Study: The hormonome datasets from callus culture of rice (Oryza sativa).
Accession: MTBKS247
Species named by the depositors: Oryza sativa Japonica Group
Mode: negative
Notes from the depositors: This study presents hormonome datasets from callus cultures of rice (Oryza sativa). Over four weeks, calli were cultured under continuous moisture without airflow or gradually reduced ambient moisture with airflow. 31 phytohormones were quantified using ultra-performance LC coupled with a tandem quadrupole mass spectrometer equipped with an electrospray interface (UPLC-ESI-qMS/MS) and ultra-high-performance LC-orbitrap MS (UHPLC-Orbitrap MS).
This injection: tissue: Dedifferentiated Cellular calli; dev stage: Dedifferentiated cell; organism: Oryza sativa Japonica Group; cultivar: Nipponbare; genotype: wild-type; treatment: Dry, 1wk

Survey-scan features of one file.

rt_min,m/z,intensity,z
14.07,268.999,5.8e3,-
14.09,263.150,1.7e5,-
14.12,263.068,1.6e3,-
14.12,263.086,3.0e3,-
14.13,269.118,2.1e3,-
14.13,269.006,1.4e3,-
14.18,263.041,1.9e3,-
14.24,269.103,8.8e5,-
14.24,263.041,1.3e3,-
14.25,263.068,1.3e3,-
14.27,263.177,2.8e3,-
14.27,269.176,2.5e5,-
14.32,269.067,2.5e3,-
14.32,268.999,1.3e3,-
14.35,269.212,5.8e3,-
14.36,263.041,1.7e3,-
14.37,263.069,1.3e3,-
14.37,269.017,1.5e3,-
14.41,263.006,1.9e4,-
14.41,263.112,5.5e3,-
14.43,269.114,2.3e3,-
14.44,263.140,2.9e3,-
14.46,263.069,1.1e3,-
14.46,268.998,2.4e3,-
14.46,269.249,1.2e3,-
14.48,263.056,2.5e3,-
14.53,209.155,2.3e3,-
14.54,214.109,6.1e3,-
14.54,214.088,4.0e3,-
14.55,209.101,1.7e3,-
14.60,214.117,7.3e5,-
14.64,214.109,7.4e3,-
14.65,214.173,2.6e3,-
14.68,214.145,2.1e6,-
14.68,208.940,1.5e3,-
14.68,209.013,1.1e3,-
14.69,209.155,1.1e3,-
14.77,214.109,3.4e4,-
14.86,208.985,1.7e3,-
14.88,209.101,1.7e4,-
14.89,209.155,2.3e3,-
14.93,214.080,1.2e3,-
15.00,214.071,3.4e3,-
15.00,214.003,1.6e3,-
15.01,209.013,1.2e3,-
15.02,209.056,1.9e3,-
15.03,209.155,1.2e3,-
15.05,214.063,1.9e3,-
15.06,209.082,3.3e4,-
15.09,214.080,1.0e3,-
15.11,209.101,2.3e3,-
15.13,209.155,8.9e2,-
15.14,209.020,6.2e2,-
15.14,214.117,2.7e5,-
15.15,209.014,1.0e3,-
15.19,214.149,2.7e5,-
15.22,209.118,5.8e4,-
15.24,214.003,1.6e3,-
15.26,209.093,1.5e4,-
15.27,214.080,1.0e3,-
15.30,209.057,1.8e3,-
15.38,214.091,3.2e3,-
15.39,209.021,9.4e2,-
15.42,214.072,1.7e3,-
15.42,214.135,7.0e2,-
15.43,209.057,1.5e3,-
15.44,214.087,4.8e3,-
15.48,209.014,1.0e3,-
15.51,208.985,2.0e3,-
15.52,209.155,1.6e3,-
15.55,214.091,2.7e3,-
15.58,214.003,1.8e3,-
15.60,209.155,1.2e3,-
15.69,214.062,1.7e3,-
15.73,209.067,1.5e4,-
15.76,214.080,1.2e3,-
15.78,214.072,1.7e3,-
15.81,214.109,3.7e3,-
15.81,209.013,1.5e3,-
15.82,214.003,2.0e3,-
15.85,209.005,5.7e3,-
15.87,209.013,1.4e3,-
15.90,214.063,2.0e3,-
15.90,209.101,8.5e4,-
15.91,214.036,8.3e2,-
15.93,209.056,2.1e3,-
15.94,214.072,1.3e3,-
15.95,214.088,1.3e3,-
15.98,214.063,2.0e3,-
15.99,214.036,1.2e3,-
16.00,208.985,1.7e3,-
16.00,209.020,9.3e2,-
16.04,214.080,1.1e3,-
16.08,214.036,8.6e2,-
16.12,209.082,2.8e5,-
16.12,214.080,1.2e3,-
16.13,209.101,1.9e5,-
16.17,209.021,7.7e2,-
16.20,214.003,1.8e3,-
16.21,214.081,1.1e3,-
16.22,214.019,8.0e2,-
16.25,214.063,1.7e3,-
16.29,209.155,1.5e3,-
16.29,214.072,1.7e3,-
16.32,214.036,9.0e2,-
16.36,214.088,1.8e3,-
16.36,208.985,1.7e3,-
16.44,214.134,1.5e3,-
16.44,209.155,9.4e2,-
16.46,214.145,2.8e5,-
16.47,209.119,3.7e4,-
16.50,208.985,1.6e3,-
16.56,209.013,1.2e3,-
16.56,214.003,1.8e3,-
16.56,214.072,1.4e3,-
16.64,208.985,1.4e3,-
16.64,214.072,1.4e3,-
16.66,209.021,1.4e3,-
16.66,214.036,1.3e3,-
16.67,209.101,3.7e3,-
16.67,209.014,9.8e2,-
16.67,214.003,1.6e3,-
16.69,209.046,6.5e3,-
16.69,208.940,3.2e3,-
16.70,214.153,3.1e3,-
16.71,209.057,1.9e3,-
16.74,214.080,9.5e2,-
16.77,209.013,1.4e3,-
16.77,214.124,8.1e2,-
16.80,214.063,1.8e3,-
16.86,209.009,3.4e3,-
16.89,214.153,2.3e3,-
16.89,209.155,8.2e3,-
16.90,214.080,6.8e2,-
16.92,214.072,1.9e3,-
16.92,208.985,2.0e3,-
16.93,214.003,1.6e3,-
16.94,209.013,1.3e3,-
16.94,214.036,1.1e3,-
16.95,214.153,1.8e3,-
16.95,214.063,9.4e2,-
16.98,209.101,1.6e3,-
17.02,331.157,5.0e3,-
17.03,331.120,9.6e3,-
17.03,331.072,4.7e3,-
17.03,333.182,6.2e3,-
17.03,333.229,5.1e3,-
17.04,331.204,5.2e3,-
17.04,331.192,2.0e3,-
17.12,333.111,2.2e3,-
17.12,333.100,1.5e3,-
17.19,331.131,4.7e3,-
17.21,333.172,1.5e4,-
17.25,333.100,1.9e3,-
17.26,331.249,2.1e5,-
17.27,333.147,8.1e3,-
17.28,333.255,5.4e3,-
17.33,333.207,6.1e3,-
17.34,333.111,1.8e3,-
17.37,331.104,7.7e3,-
17.43,333.111,1.9e3,-
17.44,333.031,5.0e3,-
17.44,333.100,1.7e3,-
17.45,333.219,3.9e3,-
17.47,331.000,1.5e4,-
17.48,331.214,1.6e5,-
17.50,333.245,5.9e4,-
17.51,331.240,7.3e6,-
17.52,333.156,9.9e3,-
17.54,333.138,2.3e4,-
17.55,333.192,1.8e5,-
17.59,331.131,3.8e3,-
17.59,333.050,1.7e3,-
17.60,331.121,4.1e3,-
17.62,331.062,1.5e4,-
17.62,331.054,4.6e3,-
17.63,333.077,1.8e4,-
17.64,333.099,3.0e3,-
17.66,331.104,7.3e3,-
17.66,333.110,1.5e3,-
17.67,331.256,1.5e4,-
17.68,331.266,8.6e3,-
17.69,331.260,2.5e4,-
17.69,331.223,2.1e4,-
17.70,333.208,6.1e3,-
17.71,331.167,6.8e3,-
17.77,331.152,9.3e3,-
17.78,333.182,4.6e3,-
17.82,333.100,1.6e3,-
17.84,331.256,1.1e4,-
17.84,331.223,9.1e3,-
17.84,331.104,4.2e3,-
17.85,331.266,5.3e3,-
17.87,331.177,1.0e5,-
17.91,331.193,2.7e3,-
17.94,331.213,1.6e5,-
17.95,333.219,5.3e3,-
17.97,333.255,3.1e3,-
17.97,331.053,4.6e3,-
17.98,331.062,1.8e4,-
